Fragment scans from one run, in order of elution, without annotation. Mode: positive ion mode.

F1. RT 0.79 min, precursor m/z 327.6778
[
142.016,6%
160.078,7%
169.011,3%
170.116,4%
174.079,3%
188.127,26%
206.136,6%
214.074,7%
225.111,100%
244.083,7%
245.084,3%
262.098,15%
263.102,3%
327.679,21%
]

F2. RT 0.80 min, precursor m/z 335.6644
[
172.006,6%
188.131,19%
190.012,6%
206.138,100%
207.141,7%
210.017,6%
212.033,18%
229.060,6%
230.045,16%
242.050,10%
258.064,6%
260.056,28%
278.067,5%
301.079,7%
]

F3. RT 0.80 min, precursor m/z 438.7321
[
188.128,8%
206.138,100%
207.143,10%
212.035,4%
228.120,2%
230.044,5%
233.101,2%
242.049,5%
260.056,15%
261.055,2%
278.067,5%
301.087,3%
335.127,11%
390.121,3%
]

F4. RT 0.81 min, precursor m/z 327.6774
[
160.081,3%
174.082,7%
188.126,18%
194.091,3%
206.133,4%
216.104,5%
225.111,100%
226.114,5%
232.089,4%
244.087,13%
246.124,4%
262.094,8%
285.111,5%
327.674,22%
]

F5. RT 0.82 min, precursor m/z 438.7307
[
188.126,8%
206.137,100%
207.140,15%
212.036,5%
229.122,5%
230.044,7%
230.121,2%
242.045,7%
260.055,15%
278.067,5%
335.124,15%
336.127,4%
390.119,3%
436.233,3%
]

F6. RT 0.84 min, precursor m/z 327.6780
[
160.075,4%
174.077,6%
188.129,20%
189.121,5%
206.154,5%
207.097,4%
214.077,5%
225.111,100%
226.119,4%
232.085,5%
244.083,14%
262.097,15%
285.113,7%
327.677,15%
]

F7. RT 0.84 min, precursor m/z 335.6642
[
172.007,14%
188.126,16%
190.016,8%
206.138,100%
207.141,14%
212.032,9%
212.052,7%
230.047,18%
242.042,19%
258.042,9%
259.058,12%
260.048,13%
261.066,8%
278.077,9%
]

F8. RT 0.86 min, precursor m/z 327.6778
[
96.086,3%
142.015,4%
160.076,5%
188.127,19%
207.143,4%
217.104,3%
225.110,100%
225.161,3%
226.113,3%
244.081,5%
246.124,3%
262.094,15%
310.127,3%
327.674,8%
]

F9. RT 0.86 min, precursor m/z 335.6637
[
146.011,5%
181.011,5%
188.125,15%
205.056,5%
206.137,100%
207.140,13%
212.038,8%
240.051,6%
242.043,9%
260.053,10%
261.058,7%
278.053,5%
278.090,5%
317.116,5%
]

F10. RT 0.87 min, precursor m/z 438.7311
[
188.127,6%
205.064,5%
206.137,100%
207.141,7%
212.032,4%
230.045,7%
230.126,3%
231.126,3%
233.096,4%
242.044,6%
260.057,19%
278.068,4%
335.124,13%
390.119,8%
]

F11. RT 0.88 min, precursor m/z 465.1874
[
206.139,53%
212.034,45%
230.044,62%
242.050,52%
243.055,46%
243.136,39%
259.051,51%
260.052,90%
261.144,100%
262.063,62%
278.078,57%
334.116,86%
446.161,38%
465.191,90%
]

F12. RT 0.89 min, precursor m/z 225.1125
[
114.020,23%
139.075,18%
142.018,48%
160.024,4%
170.115,32%
188.105,31%
188.127,51%
189.123,34%
192.054,26%
209.109,35%
213.077,13%
214.084,21%
225.111,100%
]

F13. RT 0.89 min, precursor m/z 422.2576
[
170.116,8%
180.084,8%
200.092,13%
206.141,21%
210.091,11%
211.123,11%
215.137,16%
216.149,9%
217.124,100%
218.120,16%
304.174,13%
319.690,15%
320.194,12%
340.163,7%
]

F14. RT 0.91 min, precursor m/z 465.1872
[
188.125,23%
206.139,57%
211.030,24%
243.134,23%
259.039,26%
260.060,55%
261.145,66%
262.146,31%
277.061,27%
334.116,74%
335.126,48%
344.101,27%
393.127,24%
465.186,100%
]

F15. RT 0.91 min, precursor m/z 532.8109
[
174.082,1%
188.130,9%
214.076,4%
225.111,100%
226.109,7%
227.108,2%
244.085,14%
246.124,2%
263.102,1%
327.677,57%
328.180,16%
328.684,5%
329.671,3%
374.171,1%
]

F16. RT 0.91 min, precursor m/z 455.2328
[
188.121,9%
206.139,87%
228.117,33%
230.094,26%
248.119,10%
249.120,9%
251.107,8%
305.169,30%
321.116,8%
335.106,12%
360.163,10%
380.130,10%
435.227,100%
436.229,15%
]

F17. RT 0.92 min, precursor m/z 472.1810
[
118.089,21%
209.034,18%
219.027,19%
230.035,17%
250.047,61%
268.014,17%
268.055,52%
270.060,22%
284.113,19%
296.059,25%
303.110,20%
311.084,19%
451.179,26%
472.182,100%
]

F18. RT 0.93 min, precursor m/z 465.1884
[
188.132,20%
197.129,19%
201.044,19%
206.140,44%
230.042,18%
242.048,42%
243.048,19%
243.131,21%
258.047,19%
261.145,86%
278.078,19%
316.105,29%
334.114,28%
465.184,100%
]

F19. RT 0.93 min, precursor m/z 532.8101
[
160.076,2%
188.127,8%
206.137,3%
214.071,3%
216.106,2%
225.112,100%
226.111,3%
227.104,3%
244.086,7%
246.123,4%
327.678,66%
328.179,27%
328.684,3%
329.675,2%
]

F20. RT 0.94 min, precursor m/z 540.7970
[
188.129,11%
206.137,100%
207.142,10%
212.032,11%
230.050,5%
242.039,6%
260.057,16%
261.057,5%
301.084,5%
335.126,12%
336.128,5%
465.188,61%
465.228,9%
466.192,12%
]

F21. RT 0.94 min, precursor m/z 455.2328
[
206.138,100%
206.242,10%
210.108,8%
228.112,7%
231.089,8%
238.052,10%
241.042,10%
248.101,9%
250.057,12%
251.053,7%
251.096,8%
305.164,14%
435.228,91%
436.230,21%
]

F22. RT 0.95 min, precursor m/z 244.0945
[
206.139,6%
244.094,100%
]

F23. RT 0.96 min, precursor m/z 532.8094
[
160.083,3%
188.126,7%
206.132,3%
214.078,3%
225.111,100%
226.113,7%
227.108,3%
244.086,9%
262.095,2%
327.678,58%
328.181,11%
328.680,4%
374.147,2%
435.233,2%
]

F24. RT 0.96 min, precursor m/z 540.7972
[
188.124,9%
206.064,5%
206.138,100%
207.140,15%
228.050,6%
242.049,6%
260.058,22%
278.071,6%
335.127,11%
390.129,6%
463.197,7%
465.189,64%
466.189,21%
467.191,8%
]

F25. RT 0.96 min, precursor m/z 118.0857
[
103.062,12%
118.085,100%
]

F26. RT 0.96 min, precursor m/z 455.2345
[
188.125,10%
206.139,64%
228.120,13%
248.106,13%
250.055,19%
253.119,12%
267.118,11%
305.166,22%
325.126,16%
326.128,10%
335.106,20%
435.229,100%
436.230,26%
453.207,12%
]

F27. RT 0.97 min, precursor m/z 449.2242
[
201.117,7%
206.137,18%
208.097,9%
228.123,17%
229.105,4%
242.101,2%
244.094,100%
245.067,6%
245.094,10%
246.093,20%
246.135,7%
260.296,2%
330.063,8%
430.088,6%
]

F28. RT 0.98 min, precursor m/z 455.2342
[
206.136,65%
211.075,8%
224.066,9%
230.089,14%
232.099,11%
248.102,22%
249.088,9%
250.054,8%
267.121,9%
305.164,12%
322.107,11%
360.149,18%
435.227,100%
436.232,17%
]

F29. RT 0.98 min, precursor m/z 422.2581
[
116.068,11%
148.059,10%
188.127,13%
189.134,12%
198.101,10%
206.146,18%
217.122,100%
218.098,9%
218.126,27%
228.117,10%
230.102,13%
253.111,15%
320.186,29%
320.685,16%
]

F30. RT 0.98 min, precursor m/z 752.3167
[
244.084,10%
247.125,6%
324.036,14%
342.051,100%
343.059,8%
344.066,12%
348.068,6%
360.062,38%
383.072,8%
467.133,6%
547.184,93%
548.189,23%
549.194,7%
686.152,6%
]

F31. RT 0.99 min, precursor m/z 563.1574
[
206.145,28%
260.060,58%
324.018,23%
338.016,24%
342.994,24%
357.997,28%
358.024,100%
358.144,26%
359.224,23%
464.181,23%
464.814,35%
465.188,57%
468.181,26%
563.154,23%
]

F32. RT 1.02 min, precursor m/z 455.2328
[
206.136,49%
228.121,42%
230.096,44%
248.051,13%
248.105,17%
250.058,23%
268.065,24%
287.153,19%
322.118,15%
335.106,12%
338.088,13%
351.653,20%
435.230,100%
436.228,34%
]

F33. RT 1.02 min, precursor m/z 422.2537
[
182.063,8%
188.132,29%
198.098,11%
206.137,64%
207.139,9%
215.127,10%
217.125,100%
218.123,44%
228.121,12%
304.206,10%
319.696,14%
320.698,26%
340.153,11%
397.221,13%
]

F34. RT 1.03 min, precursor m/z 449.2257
[
214.082,6%
228.117,6%
243.074,2%
244.093,100%
245.099,11%
246.089,13%
255.048,4%
330.218,10%
366.211,9%
]

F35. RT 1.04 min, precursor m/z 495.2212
[
214.079,26%
232.083,20%
262.099,40%
263.094,21%
285.106,25%
290.093,76%
291.170,18%
305.086,19%
344.135,16%
374.137,61%
449.165,17%
449.217,100%
450.225,20%
451.217,21%
]

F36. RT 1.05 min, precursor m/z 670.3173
[
184.036,8%
202.052,9%
260.061,36%
278.062,7%
334.092,8%
335.043,7%
335.124,27%
354.120,7%
372.105,9%
390.122,17%
464.136,7%
465.189,100%
466.190,36%
467.203,12%
]

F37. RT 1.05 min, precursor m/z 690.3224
[
214.074,18%
244.087,60%
251.067,8%
262.091,11%
282.080,8%
298.073,13%
319.151,11%
356.142,11%
374.148,30%
449.208,44%
485.193,100%
486.197,27%
487.205,36%
488.199,10%
]

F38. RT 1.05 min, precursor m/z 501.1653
[
188.127,29%
202.054,15%
212.029,27%
228.122,48%
229.047,10%
230.047,16%
242.043,14%
260.054,41%
278.067,28%
296.035,56%
296.124,9%
297.038,13%
465.190,100%
466.192,21%
]

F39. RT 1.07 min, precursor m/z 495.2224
[
170.014,10%
188.071,11%
205.095,13%
214.080,16%
244.083,57%
270.065,12%
285.110,14%
290.090,62%
331.127,15%
374.152,27%
449.176,15%
449.216,100%
450.219,27%
495.221,25%
]

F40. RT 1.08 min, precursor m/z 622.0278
[
227.915,5%
247.938,6%
248.979,5%
269.936,5%
287.942,4%
300.052,11%
414.092,7%
419.057,4%
421.240,4%
434.121,5%
439.058,5%
540.009,9%
548.171,6%
622.025,100%
]

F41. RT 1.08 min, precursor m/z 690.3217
[
169.014,18%
223.971,16%
242.045,16%
244.081,41%
262.053,20%
278.055,17%
319.153,20%
320.187,17%
374.147,46%
449.216,66%
450.217,28%
485.195,100%
486.197,18%
487.186,38%
]

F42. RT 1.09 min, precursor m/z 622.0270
[
205.100,7%
228.120,7%
228.908,8%
246.917,7%
267.943,8%
269.935,17%
271.938,7%
300.045,8%
416.974,7%
520.104,8%
540.006,10%
558.016,15%
558.046,7%
622.024,100%
]

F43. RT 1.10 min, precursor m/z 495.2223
[
169.014,27%
228.120,30%
229.127,16%
244.085,74%
262.090,27%
285.106,26%
370.234,23%
374.152,41%
413.193,15%
415.182,16%
449.216,100%
450.220,15%
452.199,20%
459.133,17%
]

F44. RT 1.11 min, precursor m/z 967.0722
[
217.995,4%
228.114,10%
299.947,4%
342.089,5%
448.110,3%
565.914,3%
677.951,5%
745.971,4%
769.990,4%
789.990,13%
791.050,3%
922.010,100%
922.133,5%
923.011,31%
]

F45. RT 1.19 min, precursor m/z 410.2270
[
103.053,11%
134.045,13%
144.083,13%
188.069,10%
188.127,28%
205.099,13%
206.139,100%
207.142,27%
208.098,9%
208.140,6%
341.175,7%
351.311,7%
355.919,10%
364.028,7%
]

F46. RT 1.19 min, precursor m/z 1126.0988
[
188.069,48%
205.096,100%
206.099,8%
206.139,7%
228.121,15%
610.946,10%
619.912,9%
715.976,12%
729.174,7%
817.975,7%
859.047,7%
921.900,7%
922.004,46%
923.025,9%
]

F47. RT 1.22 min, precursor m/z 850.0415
[
228.121,15%
238.861,14%
336.068,14%
346.979,14%
420.936,13%
452.960,15%
466.896,17%
558.158,15%
583.986,13%
675.973,18%
808.013,100%
808.992,21%
813.011,13%
850.038,35%
]

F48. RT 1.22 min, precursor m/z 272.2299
[
96.079,19%
114.096,23%
116.068,13%
118.025,3%
177.061,7%
209.159,15%
209.180,21%
210.180,16%
212.132,17%
227.174,100%
228.179,25%
254.140,13%
255.133,17%
]

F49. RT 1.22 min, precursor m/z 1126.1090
[
146.067,8%
187.829,8%
188.070,51%
205.096,100%
206.100,20%
250.060,8%
433.953,6%
455.189,7%
599.369,9%
745.964,6%
818.072,7%
922.012,52%
922.999,8%
924.021,7%
]

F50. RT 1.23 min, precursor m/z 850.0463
[
270.922,12%
383.949,10%
543.955,11%
547.146,13%
620.890,10%
639.846,13%
675.990,26%
690.263,10%
727.382,13%
735.516,10%
807.999,100%
808.995,9%
810.021,15%
850.057,67%
]

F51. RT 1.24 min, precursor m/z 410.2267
[
102.052,15%
131.067,15%
183.176,11%
188.070,17%
188.122,12%
189.126,17%
206.136,100%
207.102,17%
207.143,43%
208.165,12%
228.121,16%
278.109,14%
395.158,9%
395.207,12%
]

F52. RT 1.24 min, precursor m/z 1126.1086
[
188.069,51%
189.077,19%
203.128,8%
205.098,100%
206.113,7%
206.141,20%
228.128,7%
565.964,8%
723.878,6%
922.020,39%
922.997,14%
945.375,7%
986.881,7%
1007.222,6%
]

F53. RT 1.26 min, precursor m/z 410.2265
[
134.040,11%
146.049,7%
170.114,10%
188.071,17%
188.091,9%
205.098,33%
206.137,100%
207.138,8%
284.207,12%
285.215,7%
288.171,15%
289.151,8%
328.951,8%
328.990,7%
]

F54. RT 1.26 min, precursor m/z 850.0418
[
205.104,20%
228.120,45%
339.936,19%
402.004,18%
449.952,16%
543.961,26%
563.955,16%
652.722,16%
791.916,13%
808.009,100%
808.899,15%
809.003,29%
813.870,15%
850.053,51%
]

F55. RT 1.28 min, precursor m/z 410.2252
[
118.057,10%
188.072,38%
204.077,7%
204.119,10%
205.093,48%
206.097,26%
206.137,100%
206.164,20%
207.137,14%
226.099,6%
239.146,7%
284.205,26%
308.098,5%
330.203,8%
]

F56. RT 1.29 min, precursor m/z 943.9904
[
228.280,8%
246.142,19%
466.915,4%
512.180,16%
525.970,18%
550.943,13%
603.302,24%
638.673,25%
694.130,28%
701.567,22%
741.971,8%
744.958,12%
943.986,100%
]

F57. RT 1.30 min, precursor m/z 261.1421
[
101.021,77%
132.083,88%
132.100,99%
198.131,99%
215.903,78%
218.081,36%
225.014,59%
244.111,100%
245.093,56%
245.148,67%
]

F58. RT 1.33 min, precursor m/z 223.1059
[
120.085,32%
141.961,53%
164.921,37%
166.084,100%
177.096,5%
178.105,33%
200.976,32%
203.087,51%
]

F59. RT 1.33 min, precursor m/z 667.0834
[
164.926,20%
188.068,17%
205.107,16%
229.920,13%
333.968,14%
353.957,14%
384.963,18%
462.009,17%
518.100,15%
538.170,15%
540.004,20%
622.028,100%
623.024,24%
624.027,20%
]

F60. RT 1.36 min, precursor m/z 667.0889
[
188.077,16%
205.095,20%
269.982,10%
280.986,11%
362.134,10%
406.022,10%
406.833,10%
464.209,11%
476.009,14%
530.341,10%
540.015,11%
621.894,10%
622.036,100%
623.017,10%
]

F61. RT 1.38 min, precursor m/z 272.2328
[
153.047,10%
156.010,6%
189.055,10%
197.191,6%
207.123,6%
209.002,3%
211.133,7%
215.200,3%
219.119,5%
227.175,100%
228.175,15%
229.176,12%
249.002,7%
255.291,6%
]

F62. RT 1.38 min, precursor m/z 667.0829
[
196.900,12%
254.922,9%
287.950,12%
392.036,13%
415.975,8%
447.143,7%
475.981,8%
484.095,8%
539.973,9%
591.030,8%
613.958,7%
622.023,100%
623.036,15%
624.055,9%
]

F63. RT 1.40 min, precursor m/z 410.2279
[
130.064,7%
146.057,8%
170.122,13%
188.071,75%
189.129,7%
190.070,10%
204.084,7%
205.099,51%
206.107,7%
206.141,100%
207.141,15%
253.122,11%
263.982,7%
336.021,8%
]

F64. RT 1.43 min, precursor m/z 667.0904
[
188.126,9%
227.073,9%
236.028,9%
300.149,6%
311.006,12%
394.943,13%
461.997,7%
466.151,8%
502.099,7%
520.972,10%
540.001,9%
545.924,8%
622.035,100%
623.023,10%
]

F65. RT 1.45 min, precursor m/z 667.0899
[
144.935,11%
208.097,17%
248.914,12%
274.951,24%
289.938,14%
310.912,13%
331.947,13%
437.006,13%
476.008,12%
477.990,12%
514.805,11%
558.016,14%
622.023,100%
623.036,18%
]

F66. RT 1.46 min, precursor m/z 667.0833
[
205.095,9%
228.120,10%
298.150,5%
310.933,7%
387.842,5%
393.973,15%
463.983,4%
528.873,4%
538.019,4%
540.000,10%
621.969,5%
622.029,100%
623.051,4%
640.055,5%
]

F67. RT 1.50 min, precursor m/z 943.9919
[
228.121,100%
387.068,36%
431.961,25%
513.795,34%
631.264,27%
655.005,31%
660.850,46%
708.005,23%
752.171,37%
767.770,38%
789.078,35%
812.393,26%
824.977,29%
877.711,34%
]

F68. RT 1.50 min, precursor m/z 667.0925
[
202.976,7%
289.934,8%
340.149,9%
351.952,7%
393.964,8%
411.898,7%
472.192,8%
475.997,8%
506.077,12%
558.036,7%
581.965,14%
588.486,9%
622.029,100%
623.820,8%
]

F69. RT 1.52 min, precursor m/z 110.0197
[
89.508,37%
96.999,5%
98.513,100%
99.533,49%
]

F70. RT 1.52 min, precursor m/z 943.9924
[
226.098,16%
228.119,44%
337.097,13%
403.176,13%
420.167,13%
472.946,12%
589.109,11%
634.851,24%
665.840,10%
677.994,18%
745.796,8%
760.799,6%
822.389,9%
943.993,100%
]

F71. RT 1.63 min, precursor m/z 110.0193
[
89.500,30%
98.511,100%
102.793,5%
110.018,27%
]

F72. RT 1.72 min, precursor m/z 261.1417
[
94.068,12%
130.048,6%
130.066,13%
132.101,28%
142.945,8%
150.054,10%
159.094,15%
170.067,5%
172.004,7%
198.113,14%
200.111,9%
244.124,10%
245.083,9%
261.139,100%
]

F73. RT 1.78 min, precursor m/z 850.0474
[
246.915,13%
317.922,12%
327.866,10%
390.138,11%
455.097,15%
460.985,11%
491.033,10%
543.970,11%
613.869,10%
656.015,10%
658.967,14%
807.998,100%
808.974,19%
850.049,25%
]

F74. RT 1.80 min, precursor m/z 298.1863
[
167.110,21%
175.098,35%
177.107,23%
184.100,24%
190.998,27%
235.113,23%
244.083,22%
244.885,24%
257.247,28%
281.242,38%
283.172,18%
283.261,17%
296.162,30%
298.189,100%
]

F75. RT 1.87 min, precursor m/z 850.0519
[
227.929,12%
360.997,12%
368.985,12%
391.934,12%
462.003,12%
473.552,14%
525.617,13%
642.056,12%
655.976,14%
803.154,12%
807.878,12%
807.999,100%
809.007,12%
850.044,70%
]

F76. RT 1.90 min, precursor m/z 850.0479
[
228.120,20%
287.110,15%
297.929,20%
303.139,21%
313.037,17%
354.938,20%
416.156,17%
544.963,14%
563.967,26%
655.966,15%
745.793,15%
808.006,91%
808.990,34%
850.050,100%
]

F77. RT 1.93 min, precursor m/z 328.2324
[
89.055,5%
111.115,5%
133.085,6%
148.007,4%
177.113,13%
228.180,5%
247.116,12%
276.115,5%
282.187,4%
283.174,69%
283.242,5%
284.173,14%
298.175,5%
328.234,100%
]

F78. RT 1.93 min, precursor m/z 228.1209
[
85.102,8%
131.084,11%
139.113,6%
169.050,5%
179.040,6%
211.112,6%
228.117,100%
]

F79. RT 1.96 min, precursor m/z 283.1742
[
84.078,41%
85.101,37%
89.057,85%
113.135,42%
133.068,43%
133.089,92%
134.086,15%
176.095,43%
177.106,27%
239.149,54%
239.173,33%
264.038,16%
266.157,100%
]

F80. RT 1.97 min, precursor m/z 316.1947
[
87.043,26%
103.035,24%
116.066,31%
131.070,34%
152.028,23%
175.094,37%
177.114,22%
219.133,27%
245.140,21%
263.149,100%
281.177,36%
297.157,61%
314.175,20%
314.204,26%
]

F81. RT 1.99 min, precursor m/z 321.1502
[
114.053,11%
186.113,11%
192.117,11%
206.147,18%
207.026,13%
223.105,10%
286.163,16%
302.226,11%
303.140,100%
316.755,10%
318.704,15%
319.137,22%
319.227,9%
321.150,80%
]

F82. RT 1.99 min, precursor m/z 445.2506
[
148.058,10%
166.038,9%
167.081,9%
198.115,8%
215.131,10%
219.126,19%
228.119,100%
239.036,8%
240.121,35%
265.140,8%
276.174,10%
301.135,10%
318.146,14%
352.842,14%
]

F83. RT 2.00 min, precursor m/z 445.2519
[
148.060,7%
175.076,5%
217.087,7%
224.165,7%
228.118,100%
229.123,14%
240.078,5%
240.125,20%
241.126,5%
256.118,4%
279.089,5%
407.219,6%
408.203,4%
442.264,5%
]

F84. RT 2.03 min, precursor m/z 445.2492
[
159.078,10%
226.107,18%
228.120,100%
240.121,29%
265.102,10%
297.241,10%
318.169,10%
329.152,11%
329.820,14%
361.034,12%
415.177,11%
424.214,13%
425.273,16%
437.229,12%
]

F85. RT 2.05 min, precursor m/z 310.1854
[
113.068,100%
116.070,76%
127.070,82%
139.146,70%
143.075,79%
160.082,66%
166.077,83%
184.095,64%
205.117,65%
220.058,75%
270.195,68%
272.163,66%
281.091,68%
293.100,69%
]

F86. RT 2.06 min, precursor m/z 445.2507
[
186.092,13%
186.117,11%
226.102,9%
228.121,100%
229.128,22%
240.118,43%
256.110,10%
280.099,16%
304.133,12%
308.848,10%
360.162,9%
365.140,11%
413.217,10%
443.027,13%
]

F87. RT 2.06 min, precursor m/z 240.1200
[
239.085,8%
239.147,7%
240.117,100%
240.179,6%
240.237,9%
]

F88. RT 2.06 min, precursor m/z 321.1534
[
88.039,13%
181.117,13%
187.080,17%
188.077,16%
205.105,15%
223.081,14%
261.125,27%
276.198,14%
301.182,19%
303.101,14%
303.139,44%
305.150,14%
319.136,90%
321.154,100%
]

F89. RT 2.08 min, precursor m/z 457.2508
[
125.097,5%
169.098,5%
171.099,4%
175.115,7%
202.122,5%
240.122,100%
242.139,6%
256.118,12%
343.167,5%
364.217,5%
401.203,6%
435.940,4%
451.220,7%
453.502,9%
]

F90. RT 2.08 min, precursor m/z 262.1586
[
87.042,14%
104.049,11%
136.920,14%
142.120,14%
188.074,15%
205.093,12%
215.142,20%
217.127,8%
218.139,100%
219.141,21%
219.932,10%
225.044,19%
227.140,16%
243.124,11%
]

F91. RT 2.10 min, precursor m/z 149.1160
[
132.001,100%
]

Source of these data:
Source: Homo sapiens
MS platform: maXis
Study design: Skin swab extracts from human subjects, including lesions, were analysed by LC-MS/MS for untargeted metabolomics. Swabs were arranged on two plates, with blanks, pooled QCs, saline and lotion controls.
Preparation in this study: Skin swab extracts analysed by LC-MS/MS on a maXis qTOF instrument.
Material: skin swab extract
Project: skin swabs
Repository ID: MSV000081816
